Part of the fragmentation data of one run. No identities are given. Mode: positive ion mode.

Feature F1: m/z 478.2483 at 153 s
417.2015 = 999, 234.0414 = 969,
434.2064 = 877, 364.1367 = 765,
353.2201 = 704, 328.1609 = 693,
330.1527 = 683, 271.1148 = 663,
406.2289 = 591, 440.2815 = 581,
418.1974 = 571, 287.1426 = 540,
450.2243 = 530, 473.7422 = 520,
375.9454 = 510, 420.2206 = 490,
424.9335 = 449, 397.2469 = 438,
361.9828 = 398, 388.9068 = 357,
366.8472 = 337, 476.2861 = 337,
173.0793 = 306, 320.1570 = 224,
271.9619 = 204

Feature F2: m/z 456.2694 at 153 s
262.1628 = 999, 174.1105 = 717,
306.1888 = 628, 218.1369 = 473,
394.2525 = 367, 351.2323 = 319,
412.2500 = 295, 350.2172 = 228,
89.0573 = 226, 129.1009 = 211,
438.2704 = 211, 136.0781 = 202,
174.0710 = 185, 131.0341 = 180,
304.1936 = 172, 438.3239 = 167,
175.1172 = 165, 269.9564 = 154,
320.0700 = 152, 253.1646 = 148,
226.1080 = 145, 307.1872 = 137,
219.1434 = 135, 263.2473 = 132,
393.1973 = 130, 420.7442 = 130,
442.2668 = 122, 156.0717 = 111

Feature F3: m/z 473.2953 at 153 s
456.2788 = 999, 438.2775 = 617,
174.1115 = 538, 218.1353 = 437,
455.2486 = 406, 306.1962 = 218,
457.2780 = 184, 369.2034 = 182,
394.2370 = 179, 155.0723 = 164,
86.0736 = 159, 199.1798 = 153,
130.0850 = 151, 180.0689 = 146,
307.1998 = 141, 87.0433 = 140,
430.2491 = 133, 284.1912 = 130,
351.2050 = 128, 375.0750 = 123,
218.0944 = 122, 350.2192 = 122,
262.8765 = 120, 471.0811 = 120,
294.1935 = 119, 429.2242 = 119,
269.1386 = 104, 278.1618 = 104

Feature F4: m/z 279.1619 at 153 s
86.0975 = 999, 279.1660 = 775,
263.1342 = 231, 181.0719 = 229,
87.0982 = 212, 233.1612 = 188,
166.1108 = 176, 163.0930 = 172,
166.0964 = 124, 227.0553 = 124,
144.0402 = 88

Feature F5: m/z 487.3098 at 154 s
442.2603 = 999, 182.0780 = 927,
183.0819 = 902, 472.2751 = 723,
442.1913 = 529, 470.2516 = 524,
176.1291 = 495, 440.2847 = 456,
220.1517 = 412, 189.1162 = 407,
276.1823 = 407, 218.1342 = 403,
189.0995 = 398, 452.2462 = 378,
102.0586 = 373, 362.1559 = 373,
234.1607 = 345, 295.2002 = 330,
229.1448 = 320, 307.1874 = 320,
423.2298 = 320, 457.2897 = 311,
358.0149 = 306, 359.1683 = 296,
246.1163 = 281, 369.2244 = 276,
485.2223 = 276, 450.1422 = 272

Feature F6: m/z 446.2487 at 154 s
429.2356 = 999, 221.1405 = 371,
177.1413 = 239, 430.2466 = 199,
233.0844 = 185, 430.2237 = 181,
103.0418 = 175, 411.2134 = 175,
175.1063 = 166, 133.0882 = 165,
162.1105 = 160, 300.1689 = 160,
400.2259 = 157, 99.0462 = 153,
328.1831 = 147, 359.1392 = 132,
252.1635 = 127, 444.2878 = 127,
199.0864 = 125, 361.3163 = 124,
89.0556 = 120, 185.1647 = 119,
195.1242 = 119, 267.1198 = 119,
175.1291 = 115, 298.1944 = 114,
135.0974 = 112, 384.2163 = 105

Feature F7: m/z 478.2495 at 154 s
475.3028 = 999, 307.0296 = 906,
396.2056 = 783, 441.0338 = 752,
373.2003 = 731, 216.1200 = 721,
292.0281 = 679, 285.0570 = 618,
217.0931 = 597, 195.1231 = 577,
415.1542 = 577, 265.1751 = 567,
252.0802 = 546, 476.1841 = 525,
417.1318 = 381, 317.1839 = 340,
418.2068 = 340, 395.1418 = 206

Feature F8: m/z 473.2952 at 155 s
456.2779 = 999, 218.1370 = 573,
457.2871 = 449, 262.1691 = 223,
174.1135 = 203, 306.1890 = 195,
350.2151 = 170, 394.2434 = 145,
438.2702 = 140, 130.0856 = 100,
133.0895 = 86, 351.2230 = 82,
458.2853 = 76, 356.6786 = 66,
471.2576 = 64, 395.2366 = 62,
268.1191 = 60, 455.2492 = 60,
414.2639 = 56, 450.6917 = 55,
264.1766 = 51, 352.2141 = 47,
388.0913 = 47, 439.2715 = 46,
396.2360 = 44, 430.2345 = 44,
308.2073 = 43, 313.2125 = 43

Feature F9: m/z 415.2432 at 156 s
133.0865 = 999, 177.1104 = 475,
89.0606 = 394, 221.1395 = 197,
283.1713 = 120, 371.2245 = 108,
327.1983 = 98, 131.0679 = 83,
265.1541 = 81, 309.1895 = 78,
90.0653 = 66, 107.0856 = 49,
372.2313 = 47, 304.1830 = 46,
134.0839 = 44, 397.2483 = 42,
190.1229 = 41, 222.1479 = 41,
156.0997 = 40, 371.1914 = 40,
91.0709 = 36, 361.1856 = 36,
178.1038 = 35, 264.0284 = 35,
201.0407 = 34, 265.1823 = 34,
117.0898 = 33, 177.1385 = 33

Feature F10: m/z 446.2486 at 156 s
429.2348 = 999, 133.0873 = 185,
429.1350 = 121, 415.2507 = 110,
338.0079 = 103, 221.1404 = 94,
380.2125 = 88, 430.2320 = 88,
279.1348 = 86, 336.7054 = 85,
177.0953 = 82, 179.1169 = 81,
134.1033 = 77, 393.0349 = 77,
186.1239 = 75, 292.0667 = 75,
326.1239 = 74, 191.0953 = 72,
413.2611 = 72, 103.0410 = 71,
429.3210 = 71, 148.0690 = 69,
235.1182 = 69, 89.0659 = 66,
438.0943 = 65, 338.0540 = 64,
443.2844 = 64, 389.0800 = 61

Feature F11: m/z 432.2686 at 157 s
415.2540 = 999, 133.0856 = 153,
416.2555 = 148, 177.1117 = 79,
228.1234 = 55, 229.1238 = 42,
89.0583 = 42, 417.2593 = 40,
103.0395 = 26, 221.1345 = 26,
327.1974 = 22, 371.2312 = 21,
221.1587 = 19, 283.1749 = 17,
86.0960 = 16, 397.2463 = 16,
372.2323 = 15, 415.3375 = 15,
226.0977 = 14, 353.2060 = 14,
117.0966 = 13, 89.0741 = 13,
328.1980 = 12, 265.1656 = 12,
416.3370 = 11, 429.8932 = 11,
430.2347 = 11, 420.2220 = 11

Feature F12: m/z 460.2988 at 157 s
442.2667 = 999, 415.2547 = 970,
416.2635 = 551, 133.0867 = 399,
177.1161 = 312, 444.2220 = 234,
265.1712 = 183, 262.1476 = 181,
415.2158 = 178, 397.2201 = 176,
443.2615 = 176, 134.0875 = 172,
425.1997 = 160, 458.2894 = 150,
204.1328 = 145, 256.1489 = 143,
402.1177 = 143, 361.2272 = 140,
364.9863 = 140, 458.5128 = 138,
279.2197 = 132, 247.0911 = 125,
221.1370 = 123, 444.2831 = 100,
248.1514 = 98, 228.1164 = 96,
298.0286 = 96, 414.2730 = 96

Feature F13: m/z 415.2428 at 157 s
133.0851 = 999, 177.1104 = 725,
178.1176 = 229, 265.1692 = 195,
310.2025 = 179, 173.1159 = 139,
161.1235 = 127, 222.1442 = 127,
141.0710 = 122, 286.1802 = 122,
309.1882 = 112, 224.9716 = 108,
257.1662 = 102, 400.2159 = 102,
397.1746 = 96, 214.1204 = 95,
256.1139 = 95, 270.0590 = 93,
371.0074 = 92, 386.2061 = 92,
378.1495 = 89, 84.0514 = 87,
182.1219 = 86, 371.2422 = 64,
394.4008 = 64, 397.0416 = 52

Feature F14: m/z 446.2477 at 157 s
429.2323 = 999, 103.0396 = 347,
133.0866 = 276, 134.0999 = 107,
430.2357 = 102, 147.0708 = 98,
177.1137 = 97, 89.0583 = 82,
235.1204 = 74, 383.2341 = 58,
431.2416 = 58, 412.2158 = 53,
131.0669 = 50, 247.1390 = 50,
396.1079 = 42, 90.0651 = 40,
189.0796 = 39, 205.0820 = 39,
444.0037 = 37, 183.1470 = 37,
340.2150 = 37, 277.0691 = 35,
219.1159 = 35, 323.1650 = 33,
367.1834 = 33, 128.1050 = 32,
207.1203 = 32, 384.2537 = 32

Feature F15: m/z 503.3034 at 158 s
486.2907 = 999, 248.1507 = 191,
487.2958 = 162, 336.2006 = 154,
204.1226 = 125, 458.2924 = 117,
292.1742 = 107, 205.1254 = 58,
424.2575 = 58, 228.1286 = 56,
337.2030 = 55, 468.2761 = 42,
352.2305 = 41, 456.2789 = 39,
249.1571 = 39, 293.1805 = 38,
488.2852 = 38, 116.0689 = 38,
308.2020 = 35, 380.2255 = 32,
457.8561 = 28, 193.1188 = 25,
160.1008 = 23, 381.2272 = 23,
307.1870 = 21, 206.1248 = 21,
133.0630 = 20, 459.4685 = 20

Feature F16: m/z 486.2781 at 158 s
292.1754 = 999, 336.1988 = 926,
248.1513 = 889, 293.1771 = 593,
380.2261 = 506, 204.1219 = 492,
458.2957 = 420, 116.0744 = 302,
249.1567 = 232, 190.1315 = 190,
264.1695 = 186, 160.0963 = 183,
299.1011 = 169, 259.0945 = 165,
188.0953 = 151, 218.1402 = 149,
186.1256 = 146, 424.2584 = 146,
442.2408 = 146, 482.2805 = 146,
336.1619 = 144, 310.1807 = 137,
386.9406 = 137, 192.1053 = 132,
355.2357 = 130, 468.2852 = 130,
459.2950 = 128, 132.0991 = 126

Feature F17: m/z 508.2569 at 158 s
505.1502 = 999, 228.1264 = 978,
489.2886 = 935, 206.1328 = 902,
301.1140 = 902, 464.2467 = 859,
348.0287 = 806, 99.9828 = 795,
397.1601 = 741, 474.1482 = 730,
382.9853 = 698, 299.0984 = 688,
370.0086 = 655, 337.0557 = 634,
190.0442 = 623, 286.1319 = 612,
303.2183 = 612, 341.0559 = 601,
460.2797 = 601, 233.0836 = 591,
467.2256 = 580, 501.0966 = 580,
341.2381 = 569, 330.1454 = 537,
381.0699 = 526, 436.2435 = 526,
501.5608 = 516, 304.1161 = 462

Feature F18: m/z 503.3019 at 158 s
486.2918 = 999, 292.1723 = 198,
336.2065 = 176, 380.2197 = 163,
468.2821 = 150, 248.1564 = 139,
458.2899 = 136, 500.3082 = 112,
487.2839 = 101, 457.2269 = 88,
145.0471 = 79, 248.9930 = 77,
186.1119 = 66, 160.0964 = 64,
500.2654 = 64, 264.1773 = 63,
174.1143 = 62, 249.1439 = 62,
330.1394 = 62, 493.8858 = 61,
220.1588 = 55, 256.1508 = 55,
155.0667 = 54, 253.1077 = 54,
133.0827 = 53, 459.3146 = 52,
485.1839 = 51, 337.2149 = 49

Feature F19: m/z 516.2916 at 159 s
500.3109 = 999, 218.1373 = 504,
499.2741 = 390, 500.2673 = 377,
262.1630 = 370, 472.2768 = 310,
501.3013 = 216, 133.0853 = 213,
482.3022 = 198, 306.1908 = 180,
261.1382 = 177, 394.2377 = 158,
438.2774 = 131, 219.1457 = 125,
130.0860 = 120, 439.2646 = 111,
351.2392 = 110, 318.0797 = 107,
218.1020 = 103, 174.1115 = 99,
431.2466 = 99, 386.2128 = 97,
308.2275 = 95, 375.0288 = 94,
395.2325 = 94, 382.2543 = 91,
292.1852 = 90, 481.2667 = 83

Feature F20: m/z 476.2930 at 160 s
459.2804 = 999, 460.2847 = 243,
133.0849 = 238, 89.0587 = 79,
177.1151 = 62, 134.0905 = 61,
461.2860 = 54, 456.2823 = 53,
221.1376 = 52, 265.1632 = 27,
131.0738 = 24, 415.2654 = 23,
327.1984 = 22, 371.2245 = 21,
459.2019 = 17, 474.1643 = 17,
222.1360 = 16, 462.2957 = 15,
474.2911 = 13, 191.0850 = 13,
377.2276 = 12, 474.2363 = 12,
156.0625 = 12, 222.8734 = 11,
317.9431 = 11, 130.0815 = 10,
260.1172 = 10, 457.2852 = 10

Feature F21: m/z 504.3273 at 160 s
459.2781 = 999, 262.1640 = 216,
460.2874 = 210, 368.1828 = 116,
218.1394 = 105, 215.9963 = 104,
460.3269 = 104, 239.1470 = 100,
243.1142 = 98, 177.1105 = 95,
89.0605 = 94, 110.0712 = 93,
234.0103 = 86, 265.1673 = 86,
487.2942 = 83, 176.1344 = 81,
240.1429 = 81, 396.2591 = 81,
263.1688 = 76, 283.0862 = 76,
202.0156 = 74, 133.0807 = 67,
279.1681 = 65, 228.1263 = 62,
336.1836 = 61, 489.2734 = 58,
292.1816 = 56, 486.3026 = 53

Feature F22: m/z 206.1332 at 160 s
188.1281 = 999, 159.1231 = 416,
144.1029 = 298, 170.1207 = 176

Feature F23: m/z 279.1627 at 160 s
279.1665 = 999, 120.0797 = 688,
121.0853 = 277, 86.0957 = 199,
93.0688 = 183, 236.9362 = 168,
91.0534 = 121, 132.0503 = 119,
171.1300 = 114, 242.9513 = 107,
261.1594 = 100, 123.9698 = 99,
261.1043 = 95, 107.0704 = 93,
233.1671 = 88, 166.0793 = 85,
122.0900 = 74, 233.1295 = 69,
172.0328 = 41

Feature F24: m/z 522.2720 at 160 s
218.1395 = 999, 173.0539 = 851,
305.1568 = 844, 262.1641 = 795,
502.3347 = 739, 179.0452 = 682,
238.1211 = 619, 334.9854 = 612,
132.1299 = 556, 201.1299 = 556,
261.1339 = 556, 282.1068 = 528,
464.2725 = 514, 463.2253 = 507,
217.1159 = 500, 270.1264 = 492,
349.1905 = 485, 245.0933 = 478,
520.2943 = 478, 181.1074 = 401,
344.0632 = 394, 271.1041 = 387,
382.9155 = 373, 495.2408 = 373,
472.1033 = 366, 185.0538 = 359,
249.0788 = 352, 478.3919 = 352

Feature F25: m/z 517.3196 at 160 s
500.3060 = 999, 262.1650 = 261,
394.2454 = 248, 499.2776 = 217,
501.3106 = 207, 218.1390 = 179,
306.1878 = 158, 174.1138 = 141,
350.2164 = 117, 438.2732 = 111,
482.2963 = 104, 219.1481 = 85,
502.3077 = 84, 483.3090 = 74,
351.2212 = 60, 458.3152 = 57,
120.0824 = 55, 395.2451 = 50,
439.2925 = 49, 226.0702 = 47,
347.1982 = 47, 222.0760 = 45,
218.0956 = 41, 368.2079 = 40,
383.1300 = 39, 250.1039 = 36,
364.2169 = 36, 234.1259 = 35

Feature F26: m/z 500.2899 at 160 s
306.1895 = 999, 350.2168 = 576,
262.1650 = 546, 394.2464 = 520,
218.1389 = 361, 498.2423 = 208,
263.1781 = 188, 174.1146 = 185,
186.1235 = 158, 202.1428 = 149,
130.0901 = 145, 486.2873 = 144,
439.2863 = 139, 471.2758 = 135,
227.1217 = 133, 438.2784 = 132,
116.0780 = 123, 219.1364 = 123,
307.1923 = 116, 295.1386 = 114,
174.0872 = 106, 458.2934 = 106,
107.0512 = 99, 311.0027 = 98,
454.2737 = 98, 482.2857 = 98,
305.1603 = 91, 254.9595 = 88

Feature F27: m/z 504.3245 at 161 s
459.2805 = 999, 460.2886 = 313,
177.1147 = 303, 133.0869 = 299,
486.2891 = 207, 461.2876 = 166,
263.1675 = 152, 351.2131 = 101,
458.2967 = 89, 433.1276 = 85,
395.2352 = 83, 501.3089 = 81,
310.1684 = 79, 327.1976 = 76,
502.3364 = 74, 415.2526 = 71,
221.1403 = 69, 350.2301 = 59,
175.0975 = 56, 174.1103 = 55,
90.0601 = 55, 314.2072 = 54,
330.1599 = 51, 278.9507 = 50,
131.0696 = 48, 213.1587 = 48,
220.1381 = 47, 321.1392 = 46

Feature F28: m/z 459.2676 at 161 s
133.0864 = 999, 177.1132 = 824,
89.0601 = 294, 134.0900 = 163,
415.2535 = 132, 327.2010 = 115,
353.2223 = 115, 107.0735 = 97,
265.1638 = 92, 441.2670 = 90,
283.1730 = 86, 219.1360 = 82,
221.1357 = 79, 442.2932 = 73,
371.2259 = 71, 161.1022 = 66,
310.1909 = 66, 266.1668 = 60,
283.2228 = 60, 189.0857 = 55,
221.1753 = 54, 417.2598 = 52,
309.1985 = 49, 228.1195 = 49,
400.1948 = 47, 440.2626 = 47,
131.0678 = 46, 267.1917 = 46

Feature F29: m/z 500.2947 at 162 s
306.1932 = 999, 350.2220 = 698,
262.1642 = 668, 218.1402 = 267,
394.2492 = 259, 307.1939 = 254,
486.2911 = 223, 263.1649 = 195,
497.2563 = 176, 498.2467 = 171,
174.1140 = 120, 308.1941 = 91,
425.2509 = 88, 176.1240 = 84,
482.2928 = 84, 89.0626 = 75,
302.0543 = 69, 403.2229 = 67,
486.2431 = 67, 130.0839 = 65,
427.2923 = 62, 459.2764 = 61,
133.0858 = 57, 221.1364 = 57,
128.0653 = 56, 407.1389 = 55,
180.0620 = 54, 181.0809 = 54

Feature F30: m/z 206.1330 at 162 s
170.1183 = 999, 188.1327 = 937,
162.0928 = 328, 187.1091 = 307

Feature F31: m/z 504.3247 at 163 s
459.2812 = 999, 486.2957 = 466,
133.0860 = 270, 460.2878 = 270,
177.1170 = 200, 487.2995 = 141,
89.0594 = 125, 134.0840 = 83,
441.2188 = 78, 385.1950 = 73,
326.9634 = 72, 176.1325 = 69,
244.0395 = 69, 103.0365 = 66,
459.4178 = 65, 227.9895 = 59,
487.1105 = 59, 371.2311 = 57,
442.2657 = 56, 229.1217 = 56,
263.1671 = 56, 222.1439 = 55,
458.2821 = 54, 197.0006 = 50,
179.1006 = 50, 352.0104 = 50,
307.1917 = 45, 309.1965 = 41

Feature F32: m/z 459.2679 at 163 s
177.1124 = 999, 133.0851 = 527,
221.1380 = 472, 415.2494 = 195,
89.0586 = 192, 178.1123 = 133,
265.1655 = 121, 223.2746 = 89,
328.1792 = 89, 371.2365 = 88,
325.0388 = 87, 177.1751 = 82,
311.2057 = 75, 309.1530 = 73,
246.0712 = 70, 263.1414 = 69,
440.2351 = 69, 283.0947 = 68,
327.2163 = 67, 329.2108 = 66,
142.9425 = 64, 309.1947 = 64,
162.1157 = 62, 354.2346 = 61,
378.2110 = 61, 174.1127 = 60,
213.1435 = 60, 283.1731 = 53

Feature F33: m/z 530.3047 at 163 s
292.1751 = 999, 336.2017 = 943,
248.1479 = 491, 424.2593 = 242,
380.2284 = 239, 502.3187 = 238,
204.1250 = 223, 133.0831 = 195,
486.2934 = 142, 160.0921 = 136,
338.2101 = 133, 487.2982 = 124,
264.1769 = 117, 337.2009 = 112,
116.0677 = 107, 249.1460 = 102,
309.2225 = 98, 308.2019 = 90,
381.2248 = 88, 235.1222 = 77,
394.2449 = 76, 350.2227 = 75,
220.1465 = 74, 496.2904 = 71,
205.1266 = 68, 293.1845 = 66,
241.1043 = 64, 237.0460 = 63

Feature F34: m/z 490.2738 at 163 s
473.2594 = 999, 133.0842 = 241,
474.2438 = 154, 103.0368 = 135,
474.2787 = 103, 235.1196 = 82,
279.1428 = 82, 177.1154 = 65,
221.1396 = 63, 90.0654 = 62,
147.0646 = 60, 298.1806 = 59,
393.9148 = 58, 129.1021 = 56,
217.0052 = 55, 319.1582 = 55,
475.2599 = 55, 121.0801 = 49,
209.1356 = 49, 329.1244 = 47,
412.2443 = 47, 427.0689 = 47,
339.2008 = 46, 473.0342 = 44,
89.0596 = 43, 247.0728 = 42,
131.0669 = 41, 219.1289 = 36

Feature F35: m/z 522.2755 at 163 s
519.3250 = 999, 520.3284 = 962,
510.9481 = 619, 202.0470 = 600,
494.1456 = 558, 242.0778 = 539,
474.2681 = 502, 384.2063 = 490,
490.2896 = 490, 339.2037 = 484,
317.1761 = 454, 164.9205 = 441,
350.9779 = 441, 103.0437 = 435,
352.2222 = 435, 334.1544 = 429,
253.1592 = 417, 235.1104 = 411,
504.2080 = 404, 351.1473 = 392,
354.1852 = 325, 225.0112 = 319,
386.0966 = 319, 358.9454 = 306,
407.1890 = 306, 472.0955 = 300,
504.2824 = 300, 476.2565 = 282

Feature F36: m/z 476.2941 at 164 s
459.2817 = 999, 133.0864 = 308,
177.1114 = 305, 460.2826 = 277,
474.2470 = 162, 164.0988 = 142,
135.0342 = 114, 418.7078 = 105,
285.1942 = 89, 309.2050 = 89,
474.4536 = 86, 192.0692 = 81,
457.2093 = 76, 175.0946 = 75,
148.0682 = 73, 130.0615 = 72,
367.1934 = 69, 103.0376 = 67,
455.2694 = 65, 104.0391 = 64,
178.1163 = 63, 240.1533 = 63,
331.1468 = 61, 416.2624 = 61,
473.2505 = 61, 474.3163 = 61,
371.2163 = 59, 319.1618 = 54

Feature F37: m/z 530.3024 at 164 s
292.1734 = 999, 248.1492 = 489,
210.1241 = 383, 264.1827 = 380,
336.2017 = 368, 528.2281 = 339,
177.1079 = 303, 380.2346 = 290,
515.7262 = 269, 228.1213 = 220,
226.1025 = 205, 381.2337 = 194,
459.3258 = 191, 437.2041 = 176,
212.0338 = 166, 311.0080 = 160,
383.0500 = 158, 515.1465 = 155,
516.2951 = 155, 364.1871 = 142,
487.2440 = 140, 472.1128 = 137,
204.1257 = 135, 217.1275 = 132,
354.0785 = 124, 344.8432 = 122,
484.2566 = 116, 512.2650 = 101

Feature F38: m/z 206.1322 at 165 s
188.1232 = 999, 103.0587 = 579,
188.9567 = 295

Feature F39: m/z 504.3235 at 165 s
429.2532 = 999, 487.2347 = 882,
103.0743 = 823, 133.0836 = 747,
134.0857 = 705, 223.1780 = 697,
261.1362 = 655, 140.0758 = 647,
273.9601 = 629, 379.7263 = 629,
354.1110 = 621, 103.0348 = 613,
458.2925 = 605, 407.0271 = 596,
156.9536 = 554, 325.9467 = 554,
469.2739 = 546, 198.8690 = 529,
344.1989 = 521, 437.0422 = 512,
425.1972 = 504, 332.2415 = 495,
214.1622 = 478, 430.7466 = 478,
353.2062 = 470, 488.2480 = 470,
338.2117 = 428, 382.7336 = 428

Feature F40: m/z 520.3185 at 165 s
503.3088 = 999, 133.0856 = 358,
504.3047 = 222, 177.1127 = 141,
89.0595 = 100, 415.2605 = 56,
117.0893 = 47, 221.1359 = 47,
518.3254 = 44, 228.1194 = 42,
306.1844 = 42, 131.0722 = 38,
223.1481 = 38, 318.1710 = 38,
459.2766 = 38, 500.3118 = 38,
87.0423 = 37, 245.0879 = 35,
253.1312 = 34, 517.2200 = 32,
518.2217 = 31, 309.1965 = 30,
481.0070 = 28, 500.2612 = 27,
294.2010 = 26, 458.9123 = 25,
506.3051 = 20, 516.7756 = 20

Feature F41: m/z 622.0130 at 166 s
574.3590 = 999, 289.9489 = 567,
393.9664 = 554, 575.3524 = 458,
424.2452 = 432, 427.6521 = 425,
186.9615 = 384, 204.1230 = 351,
463.0057 = 351, 619.4072 = 351,
353.2548 = 348, 160.1064 = 342,
414.0865 = 342, 620.0413 = 332,
337.2057 = 325, 576.3626 = 303,
429.9557 = 300, 546.3480 = 290,
547.3478 = 290, 583.7919 = 284,
605.1263 = 284, 455.9770 = 274,
212.9217 = 271, 557.0702 = 264,
558.0193 = 261, 247.9393 = 258,
331.9535 = 258, 380.2245 = 258

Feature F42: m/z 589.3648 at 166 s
574.3483 = 999, 544.3318 = 696,
262.1642 = 410, 204.1233 = 393,
394.2503 = 267, 292.1756 = 265,
545.3384 = 258, 306.1935 = 243,
350.2186 = 208, 589.3652 = 203,
424.2546 = 200, 248.1489 = 184,
380.2256 = 184, 218.1400 = 172,
351.2102 = 151, 575.3596 = 133,
160.0968 = 130, 174.1115 = 117,
438.2713 = 115, 336.2036 = 113,
575.3292 = 113, 264.1779 = 109,
482.3008 = 109, 263.1636 = 88,
439.2650 = 87, 395.2440 = 84,
541.2571 = 82, 573.3329 = 79

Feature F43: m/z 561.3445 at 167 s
544.3304 = 999, 306.1912 = 595,
262.1667 = 477, 350.2183 = 454,
545.3362 = 303, 394.2395 = 273,
218.1366 = 146, 351.2148 = 115,
307.1999 = 84, 438.2638 = 83,
439.2686 = 82, 546.3540 = 77,
517.2870 = 72, 526.3208 = 68,
263.1641 = 68, 543.2992 = 57,
212.0727 = 48, 265.1853 = 47,
264.1794 = 42, 323.1630 = 40,
202.0819 = 37, 266.1632 = 37,
176.1313 = 36, 395.2482 = 36,
174.1122 = 36, 368.9779 = 33,
482.2747 = 33, 540.3300 = 33

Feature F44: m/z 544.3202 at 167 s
350.2172 = 999, 262.1655 = 656,
394.2408 = 355, 306.1910 = 332,
218.1360 = 239, 438.2776 = 236,
263.1648 = 142, 307.1926 = 133,
530.3203 = 131, 542.2675 = 120,
502.3279 = 119, 308.2003 = 118,
541.2651 = 103, 248.1483 = 77,
503.3108 = 71, 460.0644 = 68,
542.6700 = 65, 351.2264 = 61,
520.0749 = 59, 395.2496 = 56,
87.0402 = 55, 298.1783 = 53,
526.3160 = 53, 240.1156 = 51,
481.9478 = 50, 500.9850 = 48,
153.1010 = 45, 265.1666 = 45

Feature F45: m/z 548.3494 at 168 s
503.3059 = 999, 530.3203 = 489,
133.0855 = 466, 177.1100 = 360,
504.3053 = 264, 496.8338 = 192,
322.1884 = 147, 424.2574 = 135,
133.0641 = 134, 511.8131 = 132,
249.1197 = 118, 319.0705 = 113,
310.1881 = 109, 353.2208 = 109,
371.2259 = 109, 431.2839 = 106,
215.0685 = 103, 518.2885 = 103,
531.3416 = 101, 251.0999 = 100,
265.1673 = 88, 227.1054 = 84,
229.9213 = 84, 228.1203 = 82,
282.1834 = 81, 264.1714 = 79,
471.1621 = 79, 502.3375 = 76

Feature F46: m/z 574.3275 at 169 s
336.1977 = 999, 248.1445 = 601,
292.1749 = 511, 264.1836 = 306,
546.3483 = 287, 380.2260 = 256,
424.2488 = 244, 352.2318 = 240,
542.3128 = 185, 116.0726 = 172,
404.7206 = 172, 293.1809 = 163,
160.1010 = 156, 559.2053 = 149,
572.7874 = 132, 381.2234 = 128,
131.0719 = 125, 530.3107 = 125,
531.3278 = 122, 468.2917 = 118,
337.2116 = 115, 556.3623 = 113,
558.3117 = 110, 297.0764 = 109,
308.0840 = 106, 261.1316 = 100,
425.2450 = 93, 532.3409 = 90

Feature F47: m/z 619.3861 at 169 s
574.3445 = 999, 336.2007 = 538,
575.3450 = 512, 546.3429 = 284,
380.2295 = 251, 292.1769 = 236,
424.2583 = 235, 269.9326 = 188,
337.2029 = 141, 267.9366 = 125,
586.2771 = 120, 204.9493 = 118,
576.3542 = 115, 350.1847 = 111,
425.2496 = 110, 540.0060 = 95,
179.1103 = 94, 290.7915 = 88,
381.2206 = 88, 583.8089 = 87,
616.3699 = 87, 546.1797 = 85,
278.1661 = 82, 604.3666 = 82,
333.9531 = 80, 322.1921 = 77,
352.9735 = 77, 160.0958 = 76

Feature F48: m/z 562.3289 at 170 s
543.2959 = 999, 560.2048 = 722,
560.3170 = 693, 544.3420 = 641,
438.1633 = 578, 544.2947 = 578,
228.1231 = 554, 272.0305 = 537,
541.2919 = 532, 103.0371 = 514,
437.2304 = 485, 137.0598 = 479,
104.0430 = 474, 136.0770 = 450,
191.0894 = 439, 288.0667 = 439,
494.6898 = 433, 276.1439 = 422,
183.1068 = 416, 318.1820 = 404,
355.1438 = 381, 394.2395 = 370,
517.2928 = 352, 253.1673 = 347,
524.1121 = 341, 395.2202 = 335,
465.2556 = 335, 528.2757 = 324

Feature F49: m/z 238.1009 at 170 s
192.1007 = 999, 120.0810 = 465,
220.0956 = 225, 166.0887 = 224,
121.0812 = 174, 95.0869 = 136,
193.1088 = 118, 202.1914 = 91,
190.9520 = 61, 207.0553 = 58,
179.0925 = 47

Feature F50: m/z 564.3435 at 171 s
547.3315 = 999, 133.0880 = 307,
89.0590 = 230, 548.3348 = 229,
177.1114 = 146, 562.3462 = 103,
545.3387 = 85, 327.2081 = 63,
241.1007 = 60, 321.0797 = 60,
372.6979 = 58, 134.0867 = 57,
239.1487 = 56, 239.0040 = 55,
309.1937 = 53, 506.2545 = 53,
549.3548 = 52, 561.2546 = 50,
405.8923 = 47, 187.0804 = 45,
353.2397 = 45, 397.2443 = 45,
213.1279 = 42, 529.3397 = 41,
280.0266 = 41, 157.0809 = 40,
221.1416 = 40, 535.7474 = 38

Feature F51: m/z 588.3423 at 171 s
394.2459 = 999, 262.1674 = 992,
306.1926 = 959, 350.2197 = 821,
218.1368 = 302, 585.3020 = 291,
483.3156 = 253, 438.2740 = 244,
264.1825 = 231, 263.1670 = 229,
439.2650 = 193, 395.2269 = 168,
586.3456 = 153, 567.4797 = 150,
160.0975 = 149, 307.2060 = 143,
231.0966 = 139, 336.2151 = 138,
482.3031 = 132, 195.1236 = 129,
351.2178 = 124, 305.1534 = 123,
281.1574 = 121, 308.1974 = 114,
174.1140 = 109, 368.0229 = 109,
441.1001 = 107, 292.1737 = 105

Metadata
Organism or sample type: Homo sapiens
Instrument: maXis
Preparation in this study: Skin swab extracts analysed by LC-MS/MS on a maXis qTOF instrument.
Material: skin swab extract
Title: skin swabs
Tags: skin swabs, lesions
Accession: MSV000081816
